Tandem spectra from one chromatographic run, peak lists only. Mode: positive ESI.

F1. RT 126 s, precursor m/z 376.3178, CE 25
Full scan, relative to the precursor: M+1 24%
#	mz	RA
1	90.977	21
2	214.235	7
3	376.317	1000

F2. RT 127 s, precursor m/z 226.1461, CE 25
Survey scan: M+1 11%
#	mz	RA
1	90.977	143
2	117.980	9
3	143.959	12
4	143.997	9
5	158.964	22
6	161.969	51
7	183.091	9
8	184.985	14
9	211.123	296
10	226.146	1000

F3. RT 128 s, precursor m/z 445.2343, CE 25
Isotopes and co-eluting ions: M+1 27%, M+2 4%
#	mz	RA
1	90.976	46
2	91.054	105
3	156.137	55
4	214.790	56
5	331.126	28
6	445.232	1000

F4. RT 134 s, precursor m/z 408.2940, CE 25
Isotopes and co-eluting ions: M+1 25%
#	mz	RA
1	80.948	57
2	90.977	36
3	126.037	411
4	149.023	181
5	150.026	91
6	167.034	23
7	195.122	16
8	320.244	24
9	348.238	77
10	408.291	1000

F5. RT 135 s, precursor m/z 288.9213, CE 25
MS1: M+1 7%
#	mz	RA
1	90.977	1000
2	220.934	603
3	261.961	12
4	288.921	17

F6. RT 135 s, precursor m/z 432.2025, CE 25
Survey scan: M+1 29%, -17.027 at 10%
#	mz	RA
1	80.948	30
2	89.060	45
3	90.977	43
4	133.085	45
5	170.958	24
6	214.783	18
7	226.146	77
8	302.245	1000
9	320.145	17
10	336.220	26

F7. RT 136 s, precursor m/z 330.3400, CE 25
#	mz	RA
1	80.948	9
2	90.977	15
3	132.987	12
4	214.273	7
5	220.933	14
6	248.900	19
7	262.011	10
8	266.910	10
9	312.324	28
10	330.336	1000

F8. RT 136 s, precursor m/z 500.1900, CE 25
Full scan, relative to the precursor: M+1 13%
#	mz	RA
1	80.948	82
2	90.977	919
3	133.101	95
4	220.934	747
5	235.906	35
6	302.185	38
7	302.245	1000
8	427.148	38
9	439.183	94
10	454.185	69

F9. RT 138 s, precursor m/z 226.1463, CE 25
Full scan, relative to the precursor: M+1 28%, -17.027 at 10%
#	mz	RA
1	90.977	242
2	114.956	13
3	140.996	14
4	143.959	14
5	143.997	12
6	158.964	41
7	161.969	73
8	184.985	17
9	211.123	300
10	226.146	1000

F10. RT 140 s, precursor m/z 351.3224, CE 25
#	mz	RA
1	90.977	200
2	220.934	35
3	232.928	6
4	250.938	6
5	282.905	75
6	295.260	16
7	300.915	19
8	323.931	10
9	342.964	6
10	351.322	1000

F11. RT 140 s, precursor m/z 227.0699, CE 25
#	mz	RA
1	84.960	289
2	90.977	1000
3	102.971	48
4	125.986	131
5	143.997	219
6	158.964	178
7	163.027	58
8	169.088	191
9	184.099	87
10	212.126	131

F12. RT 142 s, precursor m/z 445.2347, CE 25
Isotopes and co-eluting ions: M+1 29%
#	mz	RA
1	80.948	186
2	90.977	427
3	91.054	117
4	116.053	95
5	158.964	147
6	220.934	105
7	232.928	134
8	308.916	270
9	359.027	127
10	445.230	1000

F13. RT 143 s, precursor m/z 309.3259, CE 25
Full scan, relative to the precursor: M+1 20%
#	mz	RA
1	90.977	22
2	309.326	1000

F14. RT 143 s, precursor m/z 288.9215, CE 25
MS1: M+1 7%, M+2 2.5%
#	mz	RA
1	90.977	1000
2	220.934	599
3	261.961	10
4	288.921	19

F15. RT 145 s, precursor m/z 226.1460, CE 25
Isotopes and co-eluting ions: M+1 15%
#	mz	RA
1	90.977	51
2	158.963	11
3	161.969	12
4	183.091	11
5	211.123	328
6	226.146	1000

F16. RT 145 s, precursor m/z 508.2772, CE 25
#	mz	RA
1	86.097	41
2	90.977	19
3	102.128	19
4	104.107	1000
5	125.000	24
6	167.979	146
7	184.073	123
8	360.070	15
9	447.224	350
10	508.278	364

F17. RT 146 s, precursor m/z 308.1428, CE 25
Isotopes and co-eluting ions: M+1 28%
#	mz	RA
1	90.977	37
2	308.142	1000

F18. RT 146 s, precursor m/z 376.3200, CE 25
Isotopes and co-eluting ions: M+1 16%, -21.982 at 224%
#	mz	RA
1	80.948	7
2	90.977	44
3	220.934	7
4	308.916	8
5	376.317	1000

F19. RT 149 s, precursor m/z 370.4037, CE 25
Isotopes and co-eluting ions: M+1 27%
#	mz	RA
1	89.060	9
2	90.977	33
3	133.086	8
4	220.934	15
5	370.404	1000

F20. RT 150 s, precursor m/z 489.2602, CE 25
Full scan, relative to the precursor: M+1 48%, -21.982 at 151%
#	mz	RA
1	80.948	14
2	90.977	33
3	204.956	6
4	214.001	10
5	214.021	6
6	341.172	23
7	418.996	14
8	420.799	6
9	431.231	15
10	489.260	1000

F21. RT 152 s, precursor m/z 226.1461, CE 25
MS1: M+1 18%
#	mz	RA
1	84.960	20
2	90.977	427
3	117.980	20
4	143.959	24
5	143.996	19
6	158.964	72
7	161.969	87
8	184.985	32
9	211.122	296
10	226.146	1000

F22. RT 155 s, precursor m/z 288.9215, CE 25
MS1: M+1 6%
#	mz	RA
1	90.977	1000
2	220.934	563
3	261.960	10
4	288.922	15

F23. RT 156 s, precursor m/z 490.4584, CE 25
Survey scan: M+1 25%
#	mz	RA
1	90.977	27
2	140.143	68
3	214.136	15
4	351.322	253
5	354.883	11
6	377.338	51
7	422.803	18
8	431.231	23
9	432.233	29
10	490.458	1000

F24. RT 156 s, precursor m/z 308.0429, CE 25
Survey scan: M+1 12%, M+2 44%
#	mz	RA
1	90.977	156
2	170.099	91
3	176.966	50
4	202.071	99
5	204.087	623
6	252.046	30
7	267.018	28
8	284.020	138
9	285.027	1000
10	308.043	316

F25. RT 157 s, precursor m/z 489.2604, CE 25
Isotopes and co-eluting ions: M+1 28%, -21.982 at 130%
#	mz	RA
1	80.948	11
2	90.977	36
3	205.984	10
4	215.926	10
5	220.933	7
6	341.172	21
7	352.838	7
8	418.995	15
9	431.230	90
10	489.260	1000

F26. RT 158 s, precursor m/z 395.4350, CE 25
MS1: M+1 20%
#	mz	RA
1	85.029	11
2	90.977	12
3	109.101	7
4	121.101	7
5	131.118	7
6	368.212	5
7	395.435	1000

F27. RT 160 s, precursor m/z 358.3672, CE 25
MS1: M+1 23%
#	mz	RA
1	340.359	9
2	358.367	1000

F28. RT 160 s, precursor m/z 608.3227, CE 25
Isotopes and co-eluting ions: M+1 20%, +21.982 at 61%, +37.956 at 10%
#	mz	RA
1	104.107	1000
2	184.073	160
3	447.218	53
4	467.372	73
5	477.229	52
6	496.268	140
7	506.291	129
8	552.329	75
9	562.317	136
10	608.318	270

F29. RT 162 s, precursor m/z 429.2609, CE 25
#	mz	RA
1	80.948	39
2	85.029	413
3	86.032	78
4	90.977	48
5	220.934	42
6	301.141	101
7	317.135	101
8	359.030	52
9	370.303	98
10	429.259	1000

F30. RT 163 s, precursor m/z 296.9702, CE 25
#	mz	RA
1	80.948	14
2	90.977	14
3	214.917	19
4	232.928	81
5	250.938	49
6	255.944	13
7	256.263	1000
8	279.231	38

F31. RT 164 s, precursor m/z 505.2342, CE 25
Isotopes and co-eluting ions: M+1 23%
#	mz	RA
1	80.948	108
2	90.977	667
3	214.975	141
4	220.934	1000
5	288.922	853
6	299.062	91
7	342.311	104
8	359.211	83
9	462.266	443
10	505.234	575

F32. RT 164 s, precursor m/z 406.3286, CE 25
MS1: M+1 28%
#	mz	RA
1	80.948	36
2	90.977	107
3	149.022	45
4	220.935	39
5	342.248	207
6	360.259	278
7	360.323	910
8	364.244	88
9	388.279	37
10	406.328	1000

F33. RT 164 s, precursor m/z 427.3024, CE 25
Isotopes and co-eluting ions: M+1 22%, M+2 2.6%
#	mz	RA
1	90.977	18
2	220.934	10
3	362.257	8
4	427.302	1000

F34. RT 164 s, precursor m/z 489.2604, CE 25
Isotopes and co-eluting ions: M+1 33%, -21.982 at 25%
#	mz	RA
1	90.977	9
2	208.129	6
3	215.237	5
4	341.173	10
5	489.260	1000

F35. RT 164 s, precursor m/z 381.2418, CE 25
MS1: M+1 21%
#	mz	RA
1	80.948	11
2	84.960	34
3	294.210	26
4	312.220	237
5	330.231	43
6	335.235	11
7	340.215	1000
8	358.226	126
9	381.241	133

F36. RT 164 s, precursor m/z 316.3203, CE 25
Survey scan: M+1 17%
#	mz	RA
1	90.977	74
2	204.131	73
3	214.917	177
4	232.928	1000
5	250.938	606
6	252.895	145
7	255.943	156
8	256.263	900
9	266.892	161
10	270.906	226

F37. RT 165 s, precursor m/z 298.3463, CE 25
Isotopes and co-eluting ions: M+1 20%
#	mz	RA
1	80.948	10
2	82.945	7
3	90.977	9
4	256.263	85
5	257.266	620
6	280.235	11
7	298.346	1000

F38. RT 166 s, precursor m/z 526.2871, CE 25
#	mz	RA
1	86.097	33
2	104.107	505
3	105.111	157
4	167.979	244
5	184.073	564
6	185.077	224
7	186.077	139
8	465.235	1000
9	508.366	141
10	526.286	786

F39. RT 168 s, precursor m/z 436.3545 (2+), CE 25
#	mz	RA
1	86.097	41
2	90.977	28
3	125.000	52
4	133.086	6
5	184.073	53
6	195.122	25
7	220.934	54
8	282.905	7
9	288.921	44
10	436.354	1000

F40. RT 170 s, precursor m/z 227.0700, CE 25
#	mz	RA
1	84.960	243
2	90.977	1000
3	102.970	42
4	125.096	35
5	125.986	134
6	143.997	194
7	158.964	161
8	163.027	58
9	167.012	44
10	184.099	60

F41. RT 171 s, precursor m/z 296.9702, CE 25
#	mz	RA
1	80.948	22
2	90.977	22
3	95.086	14
4	214.917	26
5	232.928	130
6	250.938	71
7	255.944	20
8	256.263	1000
9	261.221	14
10	279.231	61

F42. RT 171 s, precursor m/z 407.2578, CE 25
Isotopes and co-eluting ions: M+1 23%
#	mz	RA
1	90.977	26
2	149.023	84
3	167.034	15
4	220.933	14
5	320.226	73
6	338.236	366
7	361.253	22
8	361.326	25
9	366.231	1000
10	407.257	65

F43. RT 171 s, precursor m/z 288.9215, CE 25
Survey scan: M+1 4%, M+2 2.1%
#	mz	RA
1	90.977	1000
2	220.934	620
3	261.961	11
4	288.921	17

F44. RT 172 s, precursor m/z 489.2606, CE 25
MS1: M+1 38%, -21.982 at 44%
#	mz	RA
1	80.948	7
2	82.945	7
3	90.977	34
4	215.927	7
5	341.172	13
6	418.994	17
7	448.134	9
8	489.260	1000

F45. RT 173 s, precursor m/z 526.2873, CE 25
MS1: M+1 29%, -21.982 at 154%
#	mz	RA
1	90.977	17
2	104.107	44
3	133.086	18
4	167.979	246
5	184.073	54
6	185.076	16
7	185.990	19
8	465.235	1000
9	483.247	30
10	526.288	797

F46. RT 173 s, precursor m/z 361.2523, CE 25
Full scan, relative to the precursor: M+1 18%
#	mz	RA
1	320.225	210
2	336.220	11
3	338.236	1000
4	356.246	29
5	361.251	104

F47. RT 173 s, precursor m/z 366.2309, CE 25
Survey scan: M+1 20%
#	mz	RA
1	84.960	34
2	320.225	214
3	338.236	791
4	356.246	20
5	361.252	30
6	366.231	1000

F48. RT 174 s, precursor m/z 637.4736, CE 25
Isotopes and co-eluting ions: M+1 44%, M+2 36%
#	mz	RA
1	133.101	18
2	184.073	126
3	320.226	83
4	338.236	347
5	356.202	1000
6	361.252	17
7	374.213	179
8	397.228	137
9	416.259	51
10	637.467	22

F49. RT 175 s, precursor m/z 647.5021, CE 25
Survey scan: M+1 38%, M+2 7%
#	mz	RA
1	320.225	40
2	338.236	149
3	366.231	1000
4	407.256	24

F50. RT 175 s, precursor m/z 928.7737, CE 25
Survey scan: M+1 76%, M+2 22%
#	mz	RA
1	320.226	19
2	338.236	65
3	366.231	1000
4	384.244	12
5	407.258	75
6	426.288	24

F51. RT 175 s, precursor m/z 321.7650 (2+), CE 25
#	mz	RA
1	160.617	13
2	169.622	51
3	178.627	11
4	299.061	25
5	301.252	1000
6	321.765	161
7	331.280	17
8	339.239	78
9	340.240	17

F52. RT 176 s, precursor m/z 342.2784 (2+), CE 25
#	mz	RA
1	169.622	21
2	301.252	1000
3	301.754	306
4	321.765	148
5	322.267	48
6	331.281	12

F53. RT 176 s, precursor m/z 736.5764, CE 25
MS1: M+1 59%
#	mz	RA
1	184.073	172
2	335.190	1000
3	337.207	268
4	349.169	193
5	353.200	849
6	354.207	422
7	367.180	808
8	413.258	882
9	616.464	330
10	694.523	201

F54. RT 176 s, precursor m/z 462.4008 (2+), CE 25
#	mz	RA
1	301.252	1000
2	301.754	286
3	321.765	134
4	322.267	45
5	331.281	11
6	441.888	109
7	442.390	53

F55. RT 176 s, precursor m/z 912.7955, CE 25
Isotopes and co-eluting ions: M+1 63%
#	mz	RA
1	184.073	37
2	338.237	26
3	350.253	1000
4	368.264	792
5	368.318	27
6	386.274	65
7	391.279	158
8	410.312	61
9	603.532	36
10	631.524	408

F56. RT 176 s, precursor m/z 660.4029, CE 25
#	mz	RA
1	116.071	82
2	160.042	196
3	176.070	76
4	184.073	158
5	217.064	559
6	220.042	209
7	308.294	1000
8	317.095	74
9	326.304	230
10	335.105	794

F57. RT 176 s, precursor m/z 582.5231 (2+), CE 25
#	mz	RA
1	301.252	1000
2	301.753	266
3	321.765	46
4	322.266	14
5	441.888	225
6	442.389	110

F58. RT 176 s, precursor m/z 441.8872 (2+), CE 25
#	mz	RA
1	169.622	14
2	301.252	1000
3	301.754	270
4	321.765	89
5	322.266	31
6	441.888	30

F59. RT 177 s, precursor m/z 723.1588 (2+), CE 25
#	mz	RA
1	301.252	1000
2	321.765	96
3	322.267	25
4	335.190	25
5	336.192	17
6	367.181	17
7	441.888	534
8	442.389	186
9	462.401	27
10	681.480	26

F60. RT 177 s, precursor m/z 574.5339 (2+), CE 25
#	mz	RA
1	293.263	329
2	293.765	115
3	302.268	408
4	302.770	119
5	433.899	1000
6	434.400	564
7	442.904	161
8	454.412	335
9	454.914	180
10	574.534	164

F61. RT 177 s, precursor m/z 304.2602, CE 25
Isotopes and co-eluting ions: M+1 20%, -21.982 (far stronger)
#	mz	RA
1	304.260	1000

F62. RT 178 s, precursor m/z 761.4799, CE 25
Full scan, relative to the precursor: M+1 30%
#	mz	RA
1	184.073	355
2	185.076	39
3	216.951	40
4	422.166	1000
5	436.147	174
6	438.161	58
7	452.216	278
8	454.156	51
9	463.193	83
10	480.208	260

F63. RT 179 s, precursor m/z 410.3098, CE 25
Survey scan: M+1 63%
#	mz	RA
1	90.977	334
2	126.037	202
3	220.934	261
4	304.261	135
5	313.204	319
6	350.253	569
7	368.265	512
8	369.236	423
9	370.225	149
10	410.309	1000

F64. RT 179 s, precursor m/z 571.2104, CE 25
#	mz	RA
1	90.977	249
2	184.073	242
3	248.900	760
4	266.912	502
5	274.915	374
6	307.949	1000
7	330.964	201
8	466.156	253
9	484.164	443
10	525.203	398

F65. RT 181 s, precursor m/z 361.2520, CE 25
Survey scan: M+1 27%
#	mz	RA
1	81.070	11
2	320.225	204
3	338.236	1000
4	356.246	25
5	361.250	95

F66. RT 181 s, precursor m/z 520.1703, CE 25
#	mz	RA
1	90.977	1000
2	221.919	148
3	264.268	421
4	280.263	207
5	282.278	64
6	301.211	221
7	379.154	92
8	447.141	990
9	502.497	600
10	520.174	112

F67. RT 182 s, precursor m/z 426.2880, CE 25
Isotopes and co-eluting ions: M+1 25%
#	mz	RA
1	80.948	30
2	85.029	43
3	90.977	89
4	220.934	72
5	304.261	95
6	320.226	65
7	338.236	270
8	366.231	1000
9	407.257	85
10	426.289	67

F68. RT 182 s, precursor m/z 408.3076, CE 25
#	mz	RA
1	81.019	491
2	94.027	170
3	178.120	95
4	221.175	150
5	236.162	96
6	250.177	632
7	266.172	200
8	339.239	295
9	366.231	119
10	367.234	1000

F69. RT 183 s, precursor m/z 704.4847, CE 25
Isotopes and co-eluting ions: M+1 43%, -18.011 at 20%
#	mz	RA
1	86.097	24
2	184.073	1000
3	704.484	77

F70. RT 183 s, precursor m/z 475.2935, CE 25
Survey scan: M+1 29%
#	mz	RA
1	90.977	184
2	295.195	182
3	304.261	175
4	313.204	1000
5	331.214	366
6	353.267	178
7	355.150	191
8	369.231	424
9	415.237	920
10	429.183	320

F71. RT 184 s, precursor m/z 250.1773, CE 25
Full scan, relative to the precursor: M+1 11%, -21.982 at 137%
#	mz	RA
1	250.177	1000

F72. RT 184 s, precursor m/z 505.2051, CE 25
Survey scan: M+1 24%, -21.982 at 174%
#	mz	RA
1	90.977	689
2	198.989	280
3	220.934	365
4	288.921	278
5	301.210	362
6	363.182	312
7	381.193	133
8	431.168	397
9	437.218	1000
10	505.203	128

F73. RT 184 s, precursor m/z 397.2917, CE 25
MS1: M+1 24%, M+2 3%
#	mz	RA
1	397.291	1000

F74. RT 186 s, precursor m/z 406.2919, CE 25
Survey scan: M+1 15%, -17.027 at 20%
#	mz	RA
1	80.948	14
2	90.977	57
3	146.908	11
4	187.056	11
5	220.934	20
6	246.168	11
7	248.162	504
8	266.172	1000
9	360.323	223
10	366.229	16

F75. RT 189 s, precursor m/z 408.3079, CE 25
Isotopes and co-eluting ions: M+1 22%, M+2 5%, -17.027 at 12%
#	mz	RA
1	80.948	279
2	81.019	689
3	90.977	178
4	94.027	247
5	152.070	190
6	221.174	224
7	236.161	141
8	250.177	1000
9	266.172	281
10	367.234	381

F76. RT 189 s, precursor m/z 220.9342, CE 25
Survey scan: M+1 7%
#	mz	RA
1	90.977	1000
2	95.086	11
3	161.133	16
4	203.180	13

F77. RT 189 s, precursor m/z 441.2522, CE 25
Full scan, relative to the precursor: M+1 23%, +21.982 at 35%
#	mz	RA
1	90.977	94
2	220.934	82
3	288.921	59
4	321.209	574
5	339.220	1000
6	357.229	57
7	362.235	157
8	381.266	53
9	382.203	66
10	395.246	283

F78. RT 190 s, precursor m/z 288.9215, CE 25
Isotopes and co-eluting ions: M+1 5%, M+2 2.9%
#	mz	RA
1	90.977	1000
2	220.934	591
3	261.960	12
4	288.921	18

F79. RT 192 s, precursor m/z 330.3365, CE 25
#	mz	RA
1	80.948	38
2	90.977	65
3	132.987	52
4	220.935	47
5	226.253	28
6	230.890	19
7	248.900	86
8	262.011	31
9	266.911	50
10	330.336	1000

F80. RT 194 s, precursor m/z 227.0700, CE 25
#	mz	RA
1	84.960	313
2	90.977	1000
3	102.971	46
4	125.986	143
5	143.997	208
6	158.964	170
7	163.027	64
8	167.013	38
9	184.099	46
10	210.185	63

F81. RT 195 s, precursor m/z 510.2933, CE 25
#	mz	RA
1	86.097	37
2	90.977	14
3	104.107	1000
4	125.000	21
5	167.979	130
6	184.073	97
7	449.240	255
8	467.249	11
9	510.294	284

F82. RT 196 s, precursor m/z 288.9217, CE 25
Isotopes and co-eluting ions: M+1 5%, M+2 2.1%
#	mz	RA
1	90.977	1000
2	220.934	588
3	288.922	15

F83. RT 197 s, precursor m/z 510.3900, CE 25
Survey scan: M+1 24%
#	mz	RA
1	86.097	44
2	90.977	21
3	104.107	1000
4	125.000	22
5	167.979	402
6	184.073	109
7	449.239	707
8	450.241	18
9	467.250	39
10	510.389	537

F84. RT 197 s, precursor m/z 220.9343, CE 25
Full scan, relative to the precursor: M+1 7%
#	mz	RA
1	90.977	1000
2	161.132	11
3	203.179	17

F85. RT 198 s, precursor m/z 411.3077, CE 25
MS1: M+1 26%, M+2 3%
#	mz	RA
1	80.948	5
2	81.070	6
3	82.945	11
4	90.977	16
5	95.086	6
6	155.143	6
7	220.934	6
8	411.307	1000

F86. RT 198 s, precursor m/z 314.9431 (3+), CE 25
#	mz	RA
1	90.977	170
2	203.127	543
3	232.889	139
4	246.858	135
5	250.900	667
6	259.190	330
7	268.911	1000
8	280.235	153
9	291.926	119
10	298.246	159

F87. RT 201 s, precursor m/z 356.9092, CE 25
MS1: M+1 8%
#	mz	RA
1	80.948	15
2	90.977	605
3	95.086	17
4	158.964	39
5	220.934	1000
6	226.952	27
7	261.962	12
8	288.921	448
9	328.863	22
10	339.348	19

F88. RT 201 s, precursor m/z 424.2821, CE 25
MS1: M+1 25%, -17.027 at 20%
#	mz	RA
1	80.948	72
2	89.060	36
3	90.977	683
4	96.993	126
5	149.023	56
6	158.964	54
7	220.934	1000
8	237.149	36
9	239.148	36
10	288.921	737

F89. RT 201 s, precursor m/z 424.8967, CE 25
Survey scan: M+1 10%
#	mz	RA
1	80.948	27
2	89.060	33
3	90.977	556
4	95.086	44
5	113.060	30
6	149.024	30
7	220.934	1000
8	288.921	707
9	356.846	32
10	374.863	40

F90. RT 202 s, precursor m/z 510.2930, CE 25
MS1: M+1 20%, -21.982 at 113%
#	mz	RA
1	86.097	25
2	90.977	34
3	104.107	637
4	167.979	428
5	184.073	68
6	220.935	15
7	288.922	26
8	449.240	743
9	467.251	51
10	510.293	1000

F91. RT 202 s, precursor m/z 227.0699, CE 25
#	mz	RA
1	84.960	226
2	90.977	1000
3	102.971	35
4	125.986	105
5	143.997	173
6	158.964	169
7	163.027	58
8	167.013	35
9	184.100	44
10	210.185	162

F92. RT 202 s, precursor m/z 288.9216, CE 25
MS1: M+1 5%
#	mz	RA
1	90.977	1000
2	220.934	572
3	261.961	11
4	288.921	16

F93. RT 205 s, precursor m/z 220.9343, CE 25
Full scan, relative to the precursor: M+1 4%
#	mz	RA
1	90.977	1000
2	95.086	10
3	161.133	11

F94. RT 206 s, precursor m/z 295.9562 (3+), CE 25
#	mz	RA
1	80.948	77
2	90.977	1000
3	107.967	32
4	168.963	26
5	214.110	59
6	228.036	71
7	260.208	23
8	278.218	79
9	279.232	74
10	494.016	21

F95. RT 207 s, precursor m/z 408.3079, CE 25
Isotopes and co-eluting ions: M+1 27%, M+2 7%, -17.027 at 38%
#	mz	RA
1	80.948	833
2	81.019	937
3	90.977	541
4	94.027	231
5	178.120	165
6	220.934	190
7	221.174	254
8	236.162	188
9	250.177	1000
10	282.906	188

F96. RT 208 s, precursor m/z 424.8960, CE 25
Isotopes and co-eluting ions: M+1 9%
#	mz	RA
1	80.948	33
2	90.977	544
3	95.086	38
4	113.060	28
5	133.086	23
6	158.963	27
7	220.934	1000
8	288.921	724
9	356.847	56
10	378.840	34

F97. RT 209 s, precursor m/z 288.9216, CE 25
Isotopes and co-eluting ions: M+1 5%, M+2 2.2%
#	mz	RA
1	90.977	1000
2	220.934	531
3	288.921	13

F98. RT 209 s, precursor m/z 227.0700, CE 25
#	mz	RA
1	84.960	204
2	90.977	1000
3	102.971	34
4	125.986	95
5	143.997	154
6	158.964	168
7	163.028	52
8	167.013	33
9	184.099	28
10	210.185	66

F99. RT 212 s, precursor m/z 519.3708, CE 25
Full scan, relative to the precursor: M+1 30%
#	mz	RA
1	90.977	65
2	95.086	18
3	220.935	16
4	299.062	66
5	306.124	36
6	362.187	809
7	382.854	15
8	418.250	1000
9	474.313	899
10	501.481	33

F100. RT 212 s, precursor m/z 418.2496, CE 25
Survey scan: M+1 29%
#	mz	RA
1	90.977	253
2	220.934	139
3	250.062	60
4	282.905	224
5	300.915	59
6	306.125	356
7	350.892	176
8	362.187	1000
9	372.256	48
10	418.251	138

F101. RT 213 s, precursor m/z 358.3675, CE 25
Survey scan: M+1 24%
#	mz	RA
1	80.948	20
2	90.977	67
3	161.017	13
4	168.963	12
5	220.934	23
6	221.938	11
7	298.877	37
8	330.893	13
9	340.356	12
10	358.367	1000

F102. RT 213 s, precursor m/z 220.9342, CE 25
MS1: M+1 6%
#	mz	RA
1	90.977	1000
2	161.132	12
3	203.179	11

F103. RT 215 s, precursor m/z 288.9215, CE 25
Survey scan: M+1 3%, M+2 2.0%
#	mz	RA
1	90.977	1000
2	220.934	600
3	288.921	17

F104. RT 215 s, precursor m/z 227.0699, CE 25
#	mz	RA
1	84.960	213
2	90.977	1000
3	102.970	35
4	125.096	23
5	125.986	99
6	143.997	165
7	158.964	156
8	163.027	46
9	167.013	30
10	184.099	26

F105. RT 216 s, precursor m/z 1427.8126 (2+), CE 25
#	mz	RA
1	90.977	83
2	147.076	99
3	214.704	100
4	244.129	1000
5	245.134	146
6	301.851	79
7	357.211	74
8	735.643	76
9	1429.436	74
10	2252.665	113

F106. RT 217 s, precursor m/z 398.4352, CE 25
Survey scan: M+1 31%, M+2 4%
#	mz	RA
1	80.948	8
2	90.977	12
3	262.921	8
4	398.435	1000

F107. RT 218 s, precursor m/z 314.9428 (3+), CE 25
#	mz	RA
1	90.977	206
2	139.111	122
3	184.889	136
4	203.127	643
5	246.860	130
6	250.900	767
7	259.190	335
8	268.910	1000
9	280.235	154
10	298.245	142

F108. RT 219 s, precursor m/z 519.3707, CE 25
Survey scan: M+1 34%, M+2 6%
#	mz	RA
1	80.948	50
2	90.977	139
3	167.055	72
4	299.061	127
5	362.187	691
6	382.850	40
7	418.186	48
8	418.250	1000
9	474.312	890
10	501.488	42

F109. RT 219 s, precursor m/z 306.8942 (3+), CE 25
#	mz	RA
1	90.977	1000
2	158.964	82
3	213.907	24
4	216.899	91
5	238.907	198
6	250.905	15
7	251.066	16
8	260.888	84
9	266.892	21
10	289.178	54

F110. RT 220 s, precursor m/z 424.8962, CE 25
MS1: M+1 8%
#	mz	RA
1	80.948	40
2	90.977	567
3	95.086	27
4	164.920	29
5	220.934	1000
6	226.951	29
7	288.921	687
8	328.864	37
9	356.848	55
10	374.860	28

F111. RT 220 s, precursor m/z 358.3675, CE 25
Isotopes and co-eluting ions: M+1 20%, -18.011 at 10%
#	mz	RA
1	80.948	16
2	82.945	10
3	90.977	58
4	161.018	16
5	168.963	12
6	220.934	30
7	221.937	12
8	298.876	29
9	340.357	11
10	358.368	1000

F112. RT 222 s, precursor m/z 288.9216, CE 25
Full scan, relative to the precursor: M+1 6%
#	mz	RA
1	90.977	1000
2	220.934	564
3	261.961	12
4	288.922	15

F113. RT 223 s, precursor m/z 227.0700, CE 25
#	mz	RA
1	84.960	209
2	90.977	1000
3	102.971	34
4	125.096	22
5	125.986	103
6	143.997	165
7	158.964	166
8	163.027	45
9	167.013	30
10	184.099	33

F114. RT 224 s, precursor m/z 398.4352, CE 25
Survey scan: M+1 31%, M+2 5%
#	mz	RA
1	80.948	9
2	90.977	10
3	213.757	5
4	262.923	10
5	398.435	1000

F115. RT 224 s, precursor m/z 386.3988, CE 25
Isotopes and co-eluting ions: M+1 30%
#	mz	RA
1	80.948	9
2	90.977	73
3	164.921	9
4	232.928	16
5	238.907	14
6	250.940	9
7	336.888	8
8	358.890	11
9	368.392	7
10	386.399	1000

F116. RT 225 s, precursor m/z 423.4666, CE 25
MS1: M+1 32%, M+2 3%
#	mz	RA
1	90.977	17
2	423.466	1000

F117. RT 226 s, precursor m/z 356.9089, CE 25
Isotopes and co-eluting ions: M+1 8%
#	mz	RA
1	80.948	24
2	90.977	594
3	158.963	46
4	216.256	16
5	220.934	1000
6	226.951	24
7	244.900	17
8	261.961	20
9	288.921	452
10	328.862	24

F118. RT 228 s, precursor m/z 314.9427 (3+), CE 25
#	mz	RA
1	90.977	214
2	203.127	679
3	232.890	143
4	250.900	765
5	259.190	414
6	268.911	1000
7	273.916	131
8	280.233	158
9	291.927	165
10	298.246	185

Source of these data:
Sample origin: Homo sapiens
Mass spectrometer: ABI Sciex 6600 TripleTOF
Study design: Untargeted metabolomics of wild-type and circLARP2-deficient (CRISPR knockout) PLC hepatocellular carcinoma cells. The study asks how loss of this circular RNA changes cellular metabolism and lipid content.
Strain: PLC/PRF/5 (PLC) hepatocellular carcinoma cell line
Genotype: wild type
Material: Cultured cells
This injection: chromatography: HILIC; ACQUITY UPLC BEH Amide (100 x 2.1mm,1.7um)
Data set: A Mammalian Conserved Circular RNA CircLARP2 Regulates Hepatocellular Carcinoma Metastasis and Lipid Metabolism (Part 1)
